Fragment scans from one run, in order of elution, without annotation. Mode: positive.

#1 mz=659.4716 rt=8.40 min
(177.0880,16) / (184.8649,22) / (252.8605,20) / (339.1794,14) / (341.1980,17) / (343.1816,13) / (534.5228,17) / (659.4722,999)

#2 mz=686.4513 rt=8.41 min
(133.0552,31) / (144.0495,37) / (184.8659,29) / (226.9342,28) / (280.8851,25) / (331.1657,26) / (373.2037,29) / (615.4515,24) / (686.4512,999)

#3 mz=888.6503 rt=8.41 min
(104.0737,485) / (184.0531,282) / (264.2514,78) / (295.1507,57) / (447.7141,57) / (482.3584,262) / (483.3567,188) / (492.3764,109) / (510.3864,330) / (511.3906,61) / (520.5104,135) / (544.3376,55) / (701.6104,82) / (870.6243,58) / (871.6458,69) / (888.6546,999)

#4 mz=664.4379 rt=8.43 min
(133.0577,32) / (147.9870,18) / (177.0935,19) / (184.8677,18) / (200.9315,21) / (221.1177,57) / (303.8099,16) / (367.2988,17) / (622.0337,72) / (661.4674,21) / (664.4389,999)

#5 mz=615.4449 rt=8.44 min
(80.9101,33) / (90.9411,29) / (184.8653,42) / (185.8646,27) / (329.2318,324) / (330.2348,100) / (341.1586,44) / (352.3923,26) / (357.1908,53) / (615.4457,999)

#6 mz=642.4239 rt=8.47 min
(184.8679,82) / (186.8650,47) / (242.8310,44) / (252.8523,43) / (262.2344,65) / (264.2569,66) / (280.2510,64) / (324.0760,44) / (329.2282,55) / (339.1826,54) / (341.1935,66) / (343.2146,45) / (359.2213,48) / (500.4852,136) / (501.4772,49) / (502.4958,54) / (518.4950,153) / (519.4953,81) / (520.5035,256) / (521.5181,47) / (640.4088,40) / (642.4240,999)

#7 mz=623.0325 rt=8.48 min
(125.9609,43) / (269.9218,42) / (289.9304,72) / (331.9444,92) / (351.9499,81) / (353.9459,46) / (393.9633,221) / (395.9581,51) / (411.9738,50) / (413.9707,126) / (415.9653,142) / (455.9821,225) / (457.9778,63) / (475.9891,228) / (477.9850,339) / (540.0034,929) / (541.0062,100) / (558.0145,296) / (620.4109,336) / (620.9126,283) / (621.4125,105) / (623.0323,999)

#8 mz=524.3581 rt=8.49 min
(90.9421,6) / (173.1303,6) / (184.8665,32) / (195.0436,8) / (252.8604,18) / (516.9493,8) / (522.5289,5) / (522.5975,7) / (524.3577,999)

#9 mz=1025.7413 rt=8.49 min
(140.0393,8) / (169.0657,8) / (518.4935,9) / (642.9963,9) / (1025.7395,999)

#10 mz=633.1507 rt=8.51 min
(73.0082,8) / (90.9402,9) / (158.9372,7) / (184.0494,10) / (184.8651,9) / (223.0455,11) / (225.0304,9) / (226.8607,9) / (283.0307,7) / (284.9926,6) / (294.8477,8) / (301.0459,11) / (339.1872,15) / (357.0657,22) / (358.0721,9) / (362.8449,10) / (598.3948,26) / (598.9036,13) / (599.3970,9) / (633.1490,999)

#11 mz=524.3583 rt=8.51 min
(80.9124,6) / (173.1310,6) / (184.8672,13) / (252.8582,6) / (320.8526,8) / (521.3382,9) / (522.6025,6) / (524.3565,999)

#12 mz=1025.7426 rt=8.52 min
(173.1301,7) / (242.8263,7) / (329.2262,10) / (960.6599,7) / (975.6376,7) / (1025.7397,999)

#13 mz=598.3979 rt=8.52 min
(200.9314,110) / (226.9367,42) / (284.7990,45) / (298.2961,724) / (299.3002,199) / (300.3014,41) / (316.3097,33) / (346.7831,32) / (355.0565,33) / (356.0585,51) / (357.1949,36) / (598.3972,999)

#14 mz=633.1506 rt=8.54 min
(94.0047,19) / (184.8691,25) / (334.2977,31) / (346.7712,20) / (355.0576,24) / (357.0671,23) / (362.8413,30) / (598.3870,20) / (633.1495,999)

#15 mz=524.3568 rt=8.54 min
(184.8677,31) / (252.8590,28) / (296.8176,9) / (320.8531,12) / (342.7582,9) / (385.2318,8) / (387.1902,9) / (522.5970,19) / (524.3571,999)

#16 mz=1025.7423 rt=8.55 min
(293.1183,16) / (1023.6965,16) / (1025.7410,999)

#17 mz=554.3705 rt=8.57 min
(184.8649,53) / (226.9333,35) / (282.8788,26) / (284.7966,47) / (352.7858,36) / (551.6270,33) / (554.3701,999)

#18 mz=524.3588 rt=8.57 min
(184.8707,55) / (202.9744,19) / (242.8316,22) / (252.8569,45) / (285.8001,19) / (320.8534,23) / (346.7775,31) / (522.3859,19) / (522.5927,26) / (524.3591,999)

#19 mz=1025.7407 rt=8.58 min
(226.9284,131) / (1023.7356,94) / (1025.7419,999)

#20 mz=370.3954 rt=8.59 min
(184.8660,124) / (185.8671,35) / (266.9824,21) / (312.3105,24) / (324.3531,24) / (352.3857,224) / (353.3860,55) / (354.3855,33) / (370.3954,999)

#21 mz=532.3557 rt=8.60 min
(144.0485,31) / (158.9375,32) / (184.8635,119) / (200.9321,40) / (226.8621,42) / (262.2379,78) / (266.9340,25) / (284.7948,30) / (310.8179,30) / (339.1845,24) / (532.3544,999)

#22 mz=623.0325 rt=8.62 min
(289.9289,46) / (331.9405,68) / (351.9518,53) / (393.9626,136) / (395.9594,38) / (413.9694,98) / (415.9645,84) / (455.9834,129) / (457.9777,49) / (475.9888,195) / (477.9846,289) / (540.0029,779) / (541.0047,67) / (558.0165,233) / (623.0309,999)

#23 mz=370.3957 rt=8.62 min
(85.0669,15) / (184.8644,81) / (299.0519,12) / (312.3123,72) / (313.3118,13) / (322.3356,32) / (350.3324,19) / (352.3836,133) / (353.3843,41) / (368.4118,15) / (370.3953,999)

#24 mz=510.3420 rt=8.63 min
(177.0927,78) / (184.8648,90) / (284.7986,52) / (310.8275,42) / (339.1840,40) / (341.1967,94) / (463.8038,55) / (510.3413,999)

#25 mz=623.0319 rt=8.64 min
(289.9274,48) / (290.9135,42) / (291.9248,40) / (312.3133,82) / (331.9428,120) / (333.9420,52) / (351.9499,63) / (393.9633,136) / (395.9568,42) / (413.9696,109) / (415.9636,92) / (455.9826,173) / (475.9909,171) / (477.9850,339) / (540.0032,813) / (541.0056,101) / (558.0140,307) / (623.0308,999)

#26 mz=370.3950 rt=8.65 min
(178.0677,15) / (184.8654,49) / (312.3131,213) / (313.3148,32) / (322.3420,26) / (323.3417,25) / (326.3302,20) / (350.3309,16) / (352.3852,215) / (353.3860,78) / (370.3944,999)

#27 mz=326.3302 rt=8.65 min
(111.0837,28) / (116.0768,51) / (116.9407,32) / (130.0947,84) / (147.0877,28) / (192.8947,28) / (215.8702,31) / (232.8418,29) / (233.8787,29) / (234.8824,32) / (253.8848,36) / (256.8755,30) / (261.8802,66) / (279.0696,36) / (282.3021,57) / (284.2808,361) / (285.2874,62) / (326.3305,999)

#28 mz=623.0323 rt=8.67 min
(289.9283,56) / (290.9151,37) / (331.9429,100) / (351.9476,69) / (353.9443,49) / (373.9560,47) / (393.9636,179) / (395.9585,38) / (413.9697,129) / (415.9652,118) / (455.9816,182) / (457.9789,64) / (475.9887,153) / (477.9850,347) / (540.0045,855) / (541.0063,99) / (558.0151,280) / (623.0316,999)

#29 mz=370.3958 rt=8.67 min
(71.0466,21) / (97.0667,18) / (184.8646,91) / (254.2824,19) / (284.9921,43) / (312.3109,60) / (322.3282,21) / (352.3828,264) / (353.3849,50) / (368.4189,19) / (370.3958,999)

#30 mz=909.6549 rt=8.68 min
(184.8652,31) / (291.2083,20) / (342.7627,27) / (352.7945,23) / (375.1384,18) / (390.0221,22) / (473.2988,29) / (506.6693,21) / (520.5087,23) / (630.5432,18) / (851.5667,75) / (852.5637,32) / (853.5620,23) / (906.7885,24) / (909.6555,999)

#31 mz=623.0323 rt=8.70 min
(289.9296,72) / (331.9423,95) / (351.9470,47) / (373.9561,35) / (393.9621,153) / (413.9710,109) / (415.9642,120) / (455.9813,176) / (475.9888,184) / (477.9854,279) / (478.9872,39) / (540.0034,832) / (541.0073,103) / (558.0139,280) / (623.0320,999)

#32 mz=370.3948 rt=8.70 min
(184.8665,33) / (284.9943,40) / (299.0494,47) / (338.3636,19) / (352.3846,180) / (353.3527,19) / (353.3896,66) / (370.3955,999)

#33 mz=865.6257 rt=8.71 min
(104.0746,27) / (179.1335,17) / (184.8718,18) / (252.8574,17) / (269.0803,17) / (346.7787,18) / (360.3153,94) / (361.3199,31) / (369.7804,26) / (447.7071,16) / (531.3766,16) / (865.6304,999)

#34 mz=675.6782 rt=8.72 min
(83.0491,32) / (95.0517,34) / (97.0676,60) / (111.0851,56) / (121.0707,40) / (128.0780,38) / (135.0882,56) / (139.0838,37) / (142.0956,44) / (149.1055,72) / (153.1026,38) / (156.1120,35) / (198.1637,32) / (240.2168,32) / (254.2308,35) / (303.2921,143) / (304.2946,31) / (321.3029,251) / (322.3061,63) / (338.3308,999) / (339.1815,47) / (339.3343,268)

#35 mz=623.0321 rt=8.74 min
(289.9278,42) / (331.9413,77) / (351.9497,58) / (353.9485,36) / (373.9532,33) / (393.9637,159) / (395.9634,39) / (413.9692,65) / (415.9654,112) / (455.9816,144) / (475.9881,137) / (477.9850,255) / (478.9822,36) / (540.0040,703) / (541.0066,79) / (558.0134,241) / (559.0129,33) / (623.0322,999)

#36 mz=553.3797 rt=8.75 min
(184.8687,18) / (355.1812,8) / (371.2297,5) / (413.2605,6) / (531.8487,5) / (550.6260,20) / (551.6272,13) / (553.3799,999)

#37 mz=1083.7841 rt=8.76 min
(140.0400,18) / (341.1943,16) / (359.1894,15) / (360.3163,16) / (369.1904,27) / (413.2587,17) / (1083.7842,999)

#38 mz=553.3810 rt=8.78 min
(158.9379,9) / (173.1290,10) / (184.8660,18) / (216.9035,8) / (284.8050,7) / (300.1581,6) / (346.7796,12) / (352.7862,6) / (391.2835,6) / (394.7896,6) / (550.6286,54) / (551.6350,19) / (553.3802,999)

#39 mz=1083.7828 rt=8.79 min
(158.9381,30) / (226.9337,27) / (1083.7830,999)

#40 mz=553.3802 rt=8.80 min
(184.8638,18) / (284.8033,19) / (346.7820,26) / (371.0881,11) / (415.2700,21) / (495.2992,15) / (506.8834,10) / (550.3667,11) / (550.6274,83) / (551.6316,49) / (553.3799,999)

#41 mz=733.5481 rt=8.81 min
(162.8813,52) / (184.8647,87) / (249.1552,41) / (284.7966,64) / (294.8517,37) / (339.1809,38) / (346.7830,48) / (434.3345,38) / (495.3059,38) / (733.5457,999)

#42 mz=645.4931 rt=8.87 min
(95.0499,27) / (96.0519,32) / (184.8694,25) / (262.2369,276) / (263.2402,42) / (264.2535,56) / (280.2460,74) / (284.7997,41) / (339.1849,53) / (341.1980,33) / (346.7696,29) / (500.4762,340) / (501.4864,85) / (502.4954,107) / (503.5036,26) / (518.4882,268) / (519.4924,159) / (520.5020,138) / (521.5150,28) / (522.5196,27) / (643.4694,31) / (645.4913,999)

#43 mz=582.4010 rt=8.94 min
(80.9106,15) / (184.8668,59) / (190.8827,14) / (284.7958,15) / (310.8217,11) / (339.1822,16) / (344.7877,10) / (346.7778,10) / (563.4543,10) / (579.3853,13) / (580.3945,13) / (580.4395,14) / (582.4003,999)

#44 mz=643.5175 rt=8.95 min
(95.0521,42) / (109.0659,39) / (126.0011,85) / (133.0741,65) / (135.0893,48) / (184.8659,180) / (200.9294,59) / (256.2494,65) / (262.2358,568) / (263.2413,135) / (264.2466,105) / (280.2489,267) / (284.8004,67) / (320.8480,44) / (346.7730,53) / (352.7889,67) / (500.4799,999) / (501.4826,354) / (502.4904,222) / (518.4882,799) / (519.4940,310) / (520.5035,160)

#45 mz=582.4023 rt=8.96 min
(173.1314,14) / (184.8669,31) / (204.0340,8) / (204.9652,8) / (252.8555,10) / (282.2608,7) / (284.7979,18) / (339.1753,7) / (549.9956,6) / (580.3556,8) / (582.4011,999)

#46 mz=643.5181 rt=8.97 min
(95.0519,65) / (126.0015,53) / (184.8696,80) / (200.9305,58) / (256.2481,51) / (262.2383,652) / (263.2403,150) / (264.2493,138) / (280.2512,258) / (281.2509,103) / (284.7996,50) / (359.2113,50) / (500.4790,988) / (501.4833,440) / (502.4906,200) / (503.4956,41) / (516.4830,51) / (518.4911,999) / (519.4934,444) / (520.4995,95) / (521.4999,45) / (625.4944,46)

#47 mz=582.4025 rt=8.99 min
(80.9110,10) / (80.9977,6) / (90.9427,7) / (115.0823,17) / (173.1277,7) / (184.0539,6) / (184.8673,9) / (242.8307,6) / (284.7986,8) / (320.8518,5) / (346.7817,6) / (579.3854,9) / (582.4008,999)

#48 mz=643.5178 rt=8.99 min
(95.0523,66) / (133.0749,59) / (184.8659,81) / (245.2105,45) / (256.2490,45) / (262.2368,630) / (263.2406,98) / (264.2551,37) / (280.2487,263) / (281.2508,40) / (284.8024,45) / (334.2964,54) / (346.7788,43) / (500.4795,999) / (501.4820,352) / (502.4841,86) / (516.4791,133) / (518.4905,879) / (519.4881,389) / (520.4972,108) / (625.5196,35) / (626.5227,40)

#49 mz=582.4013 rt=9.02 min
(107.9349,14) / (133.9556,5) / (184.8664,27) / (242.8349,7) / (346.7739,7) / (352.7862,8) / (578.6766,8) / (582.4024,999)

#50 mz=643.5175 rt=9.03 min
(109.0687,44) / (119.0547,46) / (126.0025,42) / (133.0727,51) / (138.0028,36) / (184.8664,78) / (245.2098,54) / (262.2368,846) / (263.2408,158) / (264.2520,46) / (280.2480,325) / (281.2502,37) / (284.7996,58) / (334.2994,176) / (500.4800,999) / (501.4829,436) / (502.4877,85) / (516.4781,160) / (517.4840,64) / (518.4897,995) / (519.4935,429) / (520.5024,198)

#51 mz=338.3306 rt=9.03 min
(82.9101,279) / (88.0402,999) / (135.0867,343) / (137.1068,296) / (139.0828,284) / (163.0879,339) / (280.2515,449) / (338.3287,825)

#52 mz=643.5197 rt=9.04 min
(95.0533,42) / (96.0492,40) / (97.0668,40) / (126.0031,65) / (133.0716,44) / (184.8667,66) / (200.9290,45) / (256.2460,59) / (262.2372,677) / (263.2388,170) / (264.2471,45) / (280.2483,237) / (281.2498,57) / (334.2985,222) / (500.4785,999) / (501.4843,331) / (502.4906,142) / (516.4734,171) / (518.4891,977) / (519.4933,339) / (520.5026,89) / (625.5060,45)

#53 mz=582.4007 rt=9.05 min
(80.9103,15) / (82.9097,15) / (107.9343,12) / (184.8690,76) / (252.8599,20) / (284.7957,29) / (285.7990,25) / (302.8200,13) / (341.1922,18) / (346.7843,15) / (371.2471,15) / (378.8271,14) / (446.7110,15) / (582.4011,999)

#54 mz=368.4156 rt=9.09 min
(184.8657,123) / (233.1406,17) / (307.1436,15) / (312.3157,16) / (368.4158,999)

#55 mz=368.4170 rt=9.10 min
(80.9132,17) / (184.8662,105) / (333.2463,15) / (352.3988,20) / (366.3625,19) / (368.4160,999)

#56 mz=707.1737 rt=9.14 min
(158.9415,9) / (184.8666,33) / (200.9283,19) / (208.0188,10) / (216.9008,8) / (224.0475,13) / (226.9338,9) / (242.8309,13) / (268.9818,8) / (284.9881,12) / (301.0486,11) / (347.7784,8) / (355.0668,14) / (356.0550,16) / (357.0608,19) / (361.0144,12) / (385.7681,10) / (430.0849,8) / (431.0794,12) / (446.7054,11) / (582.4923,8) / (707.1719,999)

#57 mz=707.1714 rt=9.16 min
(184.8660,53) / (200.9307,35) / (224.0492,15) / (284.7998,41) / (285.8019,13) / (301.0430,18) / (328.8155,11) / (339.1870,23) / (346.7834,11) / (352.7892,19) / (356.0579,12) / (357.0591,12) / (359.0195,13) / (363.0207,15) / (374.0801,13) / (431.0834,15) / (446.7191,15) / (457.1912,11) / (707.1694,999)

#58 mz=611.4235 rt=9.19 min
(117.0597,8) / (123.0894,7) / (162.8805,19) / (173.1269,14) / (184.8663,14) / (195.1540,9) / (200.9331,13) / (209.0609,9) / (226.9329,12) / (242.8334,8) / (252.8641,9) / (257.2284,8) / (282.8046,9) / (284.7988,43) / (293.8597,8) / (297.1950,29) / (320.8466,11) / (355.1813,9) / (565.5691,10) / (611.4233,999)

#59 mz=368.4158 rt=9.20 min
(184.8655,54) / (284.3165,15) / (326.3308,108) / (327.3320,49) / (368.4164,999)

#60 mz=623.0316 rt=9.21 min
(248.9620,38) / (287.9362,37) / (289.9282,39) / (291.9239,45) / (331.9417,82) / (351.9515,83) / (393.9611,136) / (395.9598,48) / (413.9701,93) / (415.9666,98) / (455.9834,150) / (457.9758,68) / (475.9875,163) / (477.9848,268) / (540.0037,845) / (541.0078,80) / (558.0133,241) / (623.0319,999)

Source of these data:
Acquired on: maXis
Method: C18 reverse phase, ESI positive, maXis
Run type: blank
Project: Sarcophyton coral samples from Palau
Repository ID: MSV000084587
